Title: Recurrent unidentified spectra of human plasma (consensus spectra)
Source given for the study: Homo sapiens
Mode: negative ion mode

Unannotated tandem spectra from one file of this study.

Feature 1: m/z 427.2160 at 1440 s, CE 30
strong (>30%): 427.2156
weak (<5%): 96.9602 408.3560

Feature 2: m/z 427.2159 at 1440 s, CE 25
strong (>30%): 427.2156
weak (<5%): 268.9830

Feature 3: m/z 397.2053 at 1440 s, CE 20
strong (>30%): 397.2050
weak (<5%): 96.9604

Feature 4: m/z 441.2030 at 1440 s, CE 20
strong (>30%): 441.2027
weak (<5%): 305.2489 311.2226

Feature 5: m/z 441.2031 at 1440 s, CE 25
strong (>30%): 441.2028
weak (<5%): 129.0918 305.2489 311.2225

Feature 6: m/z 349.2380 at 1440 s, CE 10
strong (>30%): 349.2375
weak (<5%): 305.2480

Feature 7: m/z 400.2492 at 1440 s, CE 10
strong (>30%): 400.2488
weak (<5%): 399.2748 399.3109

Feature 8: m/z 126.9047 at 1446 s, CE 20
strong (>30%): 126.9047

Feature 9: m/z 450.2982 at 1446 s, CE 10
strong (>30%): 450.2978
weak (<5%): 449.3256

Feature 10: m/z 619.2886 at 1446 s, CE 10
strong (>30%): 619.2880
medium (5-30%): 112.9849

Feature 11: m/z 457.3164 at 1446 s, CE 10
strong (>30%): 457.3163
weak (<5%): 456.2780 456.3405 457.2366

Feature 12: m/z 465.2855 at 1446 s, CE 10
strong (>30%): 465.2840
medium (5-30%): 464.3125
weak (<5%): 465.3177
